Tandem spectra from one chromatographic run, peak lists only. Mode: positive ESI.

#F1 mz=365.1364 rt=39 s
124.989   78
141.090   110
165.087   73
169.976   56
207.123   70
214.076   65
216.956   65
218.867   54
220.059   56
233.156   70
234.905   62
236.119   65
243.130   56
269.992   65
275.983   70
294.982   81
299.917   56
300.030   56
318.960   59
319.150   56
359.241   75
365.139   1000

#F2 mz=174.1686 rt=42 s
85.064   148
97.992   68
100.990   96
116.932   96
118.921   92
124.040   64
125.004   108
133.006   148
134.004   72
137.062   88
138.966   76
148.037   100
150.012   568
156.104   144
156.139   1000
157.141   164
162.011   244
166.014   80
174.167   524

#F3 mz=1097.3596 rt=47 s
122.093   38
197.096   128
202.051   1000
203.054   82
204.048   40
220.062   212
301.156   38
376.158   42
381.113   937
382.115   128
383.109   103
555.225   26
556.220   23
560.174   693
561.176   141
562.173   103
563.173   27
647.200   20
739.236   186
740.239   60
741.230   52

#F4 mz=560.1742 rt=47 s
83.086   65
119.973   32
122.094   246
197.095   93
198.094   22
199.089   28
202.051   1000
203.053   81
204.047   41
220.061   317
221.064   35
346.071   35
351.021   28
381.113   252
382.116   20
383.109   33
387.108   34

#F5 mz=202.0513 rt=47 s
81.068   31
119.971   116
122.094   1000
123.099   93
132.099   37
137.985   35
138.981   32
140.104   143
141.076   20
141.111   20
153.953   22
178.031   27
185.097   27
197.010   33
202.049   164

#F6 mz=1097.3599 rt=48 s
122.095   57
197.096   129
202.051   1000
203.055   93
204.047   40
220.062   186
301.157   31
376.158   40
381.113   940
382.117   140
383.111   86
387.109   24
555.218   38
556.221   21
560.174   739
561.176   175
562.171   129
563.177   22
646.698   35
739.237   203
740.240   69
741.227   60

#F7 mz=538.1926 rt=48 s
83.086   1000
84.089   94
180.069   474
181.075   26
198.078   131
277.051   85
359.046   30
359.131   666
360.132   87
361.129   66

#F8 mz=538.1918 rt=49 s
83.086   1000
84.089   65
180.069   507
181.076   40
182.065   25
198.078   139
277.051   86
359.131   716
360.135   70
361.134   44

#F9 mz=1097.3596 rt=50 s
122.094   36
197.096   105
202.051   887
203.054   67
204.048   35
220.062   196
301.155   21
376.159   46
381.113   850
382.115   124
383.110   77
555.217   30
560.175   1000
561.175   217
562.172   144
563.175   27
646.700   34
739.236   291
740.235   74
741.231   61

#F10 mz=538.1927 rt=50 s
83.086   1000
84.088   68
180.069   465
181.075   55
198.081   156
277.054   64
359.131   527
360.137   125
361.131   66

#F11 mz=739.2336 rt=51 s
83.086   68
122.094   161
140.106   31
197.096   81
202.002   30
202.051   830
203.054   50
204.048   73
220.061   300
301.159   41
333.920   39
351.018   64
381.114   1000
382.112   157
383.108   103
387.111   49
468.139   91
477.141   29
512.071   62
560.175   102
561.170   37
580.159   41

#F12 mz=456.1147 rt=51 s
83.086   164
98.984   96
135.937   158
152.964   158
153.948   222
168.937   144
170.022   100
170.975   367
171.958   380
186.939   138
188.984   687
189.970   156
206.998   196
230.991   140
258.949   91
268.943   453
284.916   304
290.071   93
351.026   171
366.991   111
433.100   1000
451.102   140

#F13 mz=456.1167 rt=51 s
152.968   137
153.948   149
168.932   97
170.976   135
171.958   137
188.986   388
189.971   223
204.958   99
207.002   89
213.067   91
250.932   159
268.948   239
270.893   97
284.915   135
286.953   113
333.012   93
351.022   378
366.995   165
433.097   1000
434.098   195
435.097   131
456.110   173

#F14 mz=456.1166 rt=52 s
98.982   188
111.044   92
135.938   387
152.961   209
153.949   264
170.977   325
171.958   502
172.046   110
188.983   497
250.927   154
268.940   717
269.131   110
272.048   204
284.905   110
351.019   351
364.095   113
366.985   147
396.651   94
415.086   134
433.099   1000
434.097   139
456.116   107

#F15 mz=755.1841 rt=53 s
100.111   526
152.962   149
153.947   106
170.974   217
171.958   101
188.985   289
206.993   89
224.034   106
250.932   99
268.941   470
286.952   84
333.006   134
350.040   101
351.021   454
433.106   241
514.199   97
576.138   160
577.147   127
594.151   1000
595.153   585
596.147   259
617.161   107

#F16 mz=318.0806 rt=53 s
135.937   152
149.060   316
150.063   270
156.003   81
170.028   143
171.962   76
172.042   263
188.036   88
189.967   95
210.951   76
212.000   120
213.069   146
218.015   143
236.025   83
254.036   434
272.049   1000
277.044   88
290.059   395
293.023   247
295.063   716
311.034   406
313.069   206

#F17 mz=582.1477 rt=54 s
81.033   68
83.086   68
213.944   86
224.033   1000
225.042   94
225.110   128
226.030   120
227.046   76
236.942   154
244.927   73
254.952   242
267.085   89
268.987   78
274.903   76
316.001   73
403.098   76
405.204   81
423.093   73
500.092   104
536.093   89
580.159   180
582.155   70

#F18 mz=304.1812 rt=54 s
83.086   158
101.987   318
135.939   269
153.949   173
159.115   106
171.957   121
182.922   96
189.970   416
199.956   127
217.964   1000
218.941   116
235.972   142
245.128   310
272.050   233
273.052   158
274.048   152
282.047   134
285.180   222
290.055   145
296.048   88
300.044   610
301.047   106

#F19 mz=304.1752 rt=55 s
84.959   118
101.986   356
125.033   128
135.935   297
153.950   233
171.967   96
182.929   94
189.972   211
199.957   382
217.130   91
217.966   1000
218.948   289
235.977   422
240.976   123
254.039   110
272.050   551
282.026   158
286.191   99
290.054   265
295.062   115
300.040   625
301.058   112

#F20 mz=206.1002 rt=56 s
115.053   28
117.059   20
118.065   164
128.951   20
130.065   62
132.083   62
142.067   36
143.073   31
144.081   173
144.112   24
145.086   39
146.060   381
147.064   47
159.091   120
160.084   20
165.112   20
170.056   63
188.070   1000
189.069   112
190.078   31

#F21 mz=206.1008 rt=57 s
115.057   33
118.065   115
132.080   55
142.066   30
143.074   41
144.015   22
144.080   79
145.080   22
146.061   345
147.064   26
159.091   82
170.063   63
188.021   25
188.071   1000
189.075   193
206.099   33

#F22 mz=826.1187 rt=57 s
163.076   44
188.073   135
189.077   109
205.046   44
205.099   183
206.973   44
229.914   48
337.135   53
365.137   61
387.927   68
426.097   48
477.941   46
486.176   52
541.005   87
551.432   78
622.026   1000
623.028   301
644.009   66
682.627   52
703.447   46
715.062   50
788.043   61

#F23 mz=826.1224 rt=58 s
146.060   78
147.060   126
159.096   67
188.067   91
205.094   310
206.103   69
250.915   84
264.919   62
373.033   82
431.972   64
475.991   73
521.655   93
530.599   67
561.169   78
621.893   109
621.969   111
622.026   1000
622.096   106
623.029   137
624.010   78
644.026   135
653.108   67

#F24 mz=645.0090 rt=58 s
100.111   382
149.058   692
200.111   382
205.026   412
288.871   368
316.124   456
326.001   353
358.081   324
360.008   368
376.106   427
410.206   324
440.973   368
458.107   485
465.957   397
473.039   530
523.155   338
531.064   412
550.954   456
553.640   427
563.004   397
637.773   397
645.014   1000

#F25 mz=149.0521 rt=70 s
77.038   148
84.953   70
105.033   1000
120.094   122
130.084   131
132.008   144
137.036   100

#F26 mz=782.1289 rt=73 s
115.037   59
143.053   45
144.080   1000
145.080   144
161.037   48
161.106   811
162.111   177
195.917   48
246.927   46
344.868   61
360.001   48
414.943   53
422.033   53
461.535   46
462.441   55
470.391   55
516.378   46
563.449   52
565.401   46
622.028   235
650.789   53
705.806   50

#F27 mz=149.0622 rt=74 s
81.035   43
97.003   46
99.004   27
99.042   36
105.032   344
106.028   41
118.987   48
121.029   41
130.047   41
132.002   58
149.060   1000

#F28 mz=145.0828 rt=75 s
84.081   270
84.959   261
115.054   153
117.071   424
118.094   216
120.979   180
122.021   162
127.039   523
133.032   252
134.039   252
142.024   162
143.073   577
145.085   1000

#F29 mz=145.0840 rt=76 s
87.018   84
89.064   172
97.027   163
97.988   74
99.045   205
100.080   130
102.974   84
115.056   209
118.046   163
118.085   98
122.019   367
127.038   98
130.991   98
138.955   98
145.083   1000

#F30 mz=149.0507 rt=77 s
82.978   88
84.039   61
91.055   52
93.071   76
95.040   85
105.034   1000
124.087   73
127.040   100
130.007   52
130.045   97
130.083   61
132.006   85

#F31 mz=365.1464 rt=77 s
129.103   719
147.120   781
160.047   750
163.074   625
175.011   750
182.118   719
218.916   750
233.044   719
247.045   719
263.084   531
268.089   906
305.177   687
314.062   594
329.126   563
335.889   781
345.177   531
348.115   531
361.050   813
363.198   500
363.307   1000

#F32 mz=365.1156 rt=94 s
118.922   436
149.058   364
162.056   364
167.151   927
190.963   473
191.071   636
192.032   564
209.065   364
237.083   364
241.939   564
248.046   382
249.132   345
261.981   418
266.020   527
282.036   1000
311.067   564
317.197   436
319.975   455
325.926   582
326.402   709
333.255   345
349.236   473

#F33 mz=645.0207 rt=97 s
140.071   884
149.060   535
223.993   768
263.975   721
268.057   558
282.029   582
314.018   837
315.040   814
337.103   837
394.918   791
427.865   605
441.299   535
459.305   954
495.003   558
501.991   674
509.879   651
510.962   558
515.317   1000
529.464   768
553.410   512
641.996   582
643.029   651

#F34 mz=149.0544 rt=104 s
83.076   147
91.048   168
105.035   1000
106.026   158
117.014   121
125.034   137
126.969   89
130.049   184
132.003   142
134.023   179
135.045   163
140.982   216

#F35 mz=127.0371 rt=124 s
84.959   380
102.973   116
110.043   64
122.021   57
127.038   1000

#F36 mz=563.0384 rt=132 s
105.035   68
233.002   72
260.100   50
262.890   81
271.027   54
273.042   68
293.012   1000
293.905   50
294.012   178
295.010   157
295.148   54
311.022   169
334.056   81
355.989   52
374.985   58
379.157   64
401.030   105
436.517   62
440.088   50
477.561   66
487.023   54
525.493   56

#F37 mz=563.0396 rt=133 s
156.011   184
158.007   50
190.042   61
196.967   53
224.937   55
249.026   48
251.129   43
262.938   43
271.029   95
272.028   52
277.229   48
293.013   1000
293.167   52
294.013   153
295.011   118
306.065   48
311.024   82
345.006   74
363.000   68
411.975   45
480.969   43
507.251   48

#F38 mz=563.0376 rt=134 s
135.059   65
178.083   56
193.102   63
209.023   67
253.999   56
273.076   58
287.955   56
293.015   1000
294.026   121
295.013   159
311.002   56
356.939   60
363.003   65
364.012   81
364.993   85
401.918   63
414.920   74
424.012   69
428.033   81
447.454   81
520.433   63
560.807   58

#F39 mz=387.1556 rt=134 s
106.052   89
132.065   82
167.061   76
176.944   66
179.037   82
183.090   73
189.035   66
218.781   70
232.039   89
245.002   82
245.043   139
245.153   123
285.047   66
287.084   101
321.120   82
344.132   111
345.084   89
350.062   82
367.006   70
370.360   76
385.233   82
387.158   1000

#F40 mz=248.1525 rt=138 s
91.049   68
112.114   83
113.121   42
120.046   45
121.061   89
123.042   59
155.119   429
163.041   42
170.052   47
176.149   57
178.076   88
186.046   53
196.050   83
204.048   50
210.071   83
212.116   68
225.060   107
225.090   1000
226.096   174
229.201   178
239.119   66
248.153   520

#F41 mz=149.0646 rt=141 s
77.038   126
97.986   84
99.005   107
105.034   1000
115.022   131
126.013   117
130.008   126
132.001   98
134.005   131
140.033   164
142.049   149
147.087   112

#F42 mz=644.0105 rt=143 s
149.064   42
152.104   63
176.100   46
178.014   42
212.981   42
241.034   42
265.074   54
282.936   42
287.985   42
297.044   46
337.105   86
404.492   46
450.076   51
480.201   49
495.288   72
496.292   119
505.293   47
538.538   46
555.996   58
581.044   44
642.032   58
644.014   1000

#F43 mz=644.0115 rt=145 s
126.056   82
200.004   75
211.013   71
211.039   56
298.999   61
355.081   82
396.952   61
416.461   59
418.041   56
425.495   68
440.947   148
442.000   80
465.138   66
469.788   66
476.003   64
504.959   82
529.200   64
582.133   59
602.034   71
622.005   61
623.139   61
644.018   1000

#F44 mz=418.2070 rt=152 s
123.041   415
138.084   76
153.057   76
160.132   89
165.051   127
204.009   79
219.057   79
231.055   79
236.129   1000
251.156   92
253.158   411
254.154   101
269.029   98
274.035   89
293.054   104
327.096   82
331.657   123
353.036   108
363.000   89
366.656   82
416.228   82
418.209   446

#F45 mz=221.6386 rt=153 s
91.055   70
100.082   111
107.048   1000
108.053   92
113.118   68
119.049   53
121.067   123
123.072   76
147.025   64
147.045   246
148.043   43
149.021   53
149.061   84
185.076   49
195.054   68
197.016   41
197.099   37
197.247   41
198.050   37
206.118   633
207.117   66
219.015   47

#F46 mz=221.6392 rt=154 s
95.042   21
105.032   22
106.034   27
107.050   1000
108.053   38
109.058   27
112.112   21
121.070   30
122.070   27
130.117   25
131.003   23
139.089   29
144.079   25
147.109   29
149.061   30
150.066   22
186.113   25
205.131   22
206.119   305
207.115   32
213.117   26
220.132   24

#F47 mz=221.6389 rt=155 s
105.034   63
107.049   1000
108.052   47
121.065   49
129.136   38
164.142   51
165.023   42
176.975   38
178.982   53
195.021   51
197.019   156
199.049   38
200.055   42
204.103   34
206.118   830
207.122   71
209.071   57
209.193   91
215.018   45

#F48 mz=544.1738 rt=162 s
124.079   112
138.091   784
319.107   208
328.107   191
337.109   271
341.120   131
403.098   869
404.100   240
405.074   298
406.092   164
407.092   495
430.333   150
464.219   467
465.229   134
466.231   150
506.588   117
534.267   142
535.761   1000
536.270   620
536.769   191
541.336   342
544.173   855

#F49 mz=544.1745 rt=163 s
138.090   482
168.066   223
310.102   158
323.141   198
337.107   136
387.064   178
403.096   818
404.107   113
405.079   290
406.079   290
407.089   696
408.096   168
422.134   117
464.154   113
464.220   917
465.226   257
478.191   128
535.763   866
536.267   470
536.777   277
537.263   115
544.174   1000

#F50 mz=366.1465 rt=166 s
119.846   1000
137.073   757
140.041   730
141.090   703
148.067   730
176.103   649
179.102   703
190.134   649
195.092   946
196.071   865
223.158   676
247.104   757
251.128   811
275.000   757
292.166   676
294.190   811
298.904   730
313.781   973
315.884   703
325.873   946
344.073   703
364.257   892

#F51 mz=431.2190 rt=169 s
137.059   192
159.000   85
179.072   128
236.131   250
242.056   140
246.072   94
250.156   165
253.154   369
263.055   119
267.053   85
267.169   259
313.053   91
336.974   91
359.016   91
359.759   122
360.245   88
366.898   98
381.085   94
392.822   128
429.229   223
429.364   107
431.223   1000

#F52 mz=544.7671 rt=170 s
115.038   71
123.083   86
145.051   71
197.019   98
204.101   71
218.079   74
223.078   74
259.048   71
309.133   71
337.102   224
403.108   79
405.079   83
417.045   74
430.334   86
431.130   81
499.853   81
527.235   83
535.658   79
535.765   1000
536.269   702
536.765   490
537.274   126

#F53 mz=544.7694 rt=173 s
85.028   52
157.136   49
161.134   75
163.059   69
198.055   58
233.051   52
233.083   69
237.041   64
337.113   120
338.116   49
346.375   58
386.150   53
403.094   197
448.335   79
451.074   52
457.213   156
467.134   49
535.263   53
535.765   620
536.273   241
536.767   105
544.768   1000

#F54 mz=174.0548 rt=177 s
92.908   35
105.035   86
122.023   36
123.022   42
124.959   28
128.054   34
131.931   29
132.001   62
141.048   29
150.013   283
151.978   32
152.974   25
160.005   35
170.952   28
174.055   1000

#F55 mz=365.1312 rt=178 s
124.991   68
125.138   85
139.095   124
150.013   73
152.064   101
189.007   118
209.085   76
210.056   76
227.116   90
228.181   68
263.073   79
270.108   85
270.901   79
272.106   73
294.138   76
327.047   101
330.019   85
337.243   82
354.090   93
363.174   82
363.203   93
365.134   1000

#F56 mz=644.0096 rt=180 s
149.060   78
172.039   66
177.081   73
196.999   84
317.082   63
329.146   68
338.102   66
349.935   68
350.010   91
361.264   99
383.463   71
386.200   68
399.169   63
426.082   89
473.075   91
496.275   81
514.027   66
573.348   68
605.140   68
622.012   154
641.003   137
644.011   1000

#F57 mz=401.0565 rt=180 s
101.103   54
109.063   40
136.084   37
179.005   61
191.005   37
201.091   37
215.025   38
215.104   40
223.093   49
231.029   41
232.087   50
307.932   38
336.256   40
339.001   50
339.173   44
363.027   40
363.253   98
369.059   38
377.006   41
399.075   73
399.305   122
401.057   1000

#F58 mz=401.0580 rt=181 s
120.068   93
133.954   85
141.084   90
149.016   88
161.000   82
161.125   77
213.081   82
237.025   85
255.122   88
273.125   77
275.956   90
283.078   112
305.897   93
325.167   123
337.971   93
365.060   79
376.138   99
377.005   140
377.234   79
377.987   85
399.309   85
401.056   1000

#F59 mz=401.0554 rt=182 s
93.054   83
115.958   108
148.051   83
160.138   86
165.095   123
194.120   86
247.123   86
265.112   154
275.117   188
313.013   89
357.206   99
364.083   93
369.020   86
377.009   86
378.006   148
383.384   108
385.094   93
399.071   117
399.126   111
399.173   111
399.301   164
401.058   1000

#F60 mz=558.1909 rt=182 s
124.076   165
129.101   141
149.049   88
160.996   101
182.037   88
238.022   91
248.137   96
261.102   125
307.101   123
320.116   91
337.117   88
337.207   120
376.132   125
403.034   107
403.094   1000
404.098   165
404.767   88
406.150   99
497.258   91
542.249   99
556.273   283
558.188   528

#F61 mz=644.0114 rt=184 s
140.069   80
149.056   82
156.082   91
249.009   102
253.046   111
268.963   77
276.986   91
294.216   74
312.074   82
328.028   80
335.156   74
386.795   74
421.095   74
492.010   108
514.013   80
602.012   77
617.291   80
629.289   82
640.966   88
641.224   159
641.346   85
644.012   1000

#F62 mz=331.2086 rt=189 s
105.032   57
126.093   36
142.074   33
144.095   25
149.015   28
149.059   768
150.034   28
150.048   24
185.053   41
214.157   24
232.092   27
245.069   28
251.172   29
257.092   24
264.989   30
266.951   36
271.128   37
290.146   24
306.942   28
320.069   26
329.194   89
331.208   1000

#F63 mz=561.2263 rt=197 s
132.000   83
160.100   70
177.018   86
245.124   98
291.941   73
305.180   111
313.917   73
369.113   80
391.020   73
403.106   86
403.170   83
405.989   124
419.209   78
429.198   86
438.343   83
480.184   83
530.251   75
543.214   73
546.262   80
559.279   150
559.668   98
561.231   1000

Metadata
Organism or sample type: Homo sapiens
Acquired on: impact
This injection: clinical group: healthy; time: day 6; method: C18 reverse phase, ESI positive, Maxis Impact HD; material: feces; extract: ethanol-water (9:1)
Study: Malawi Legume Study
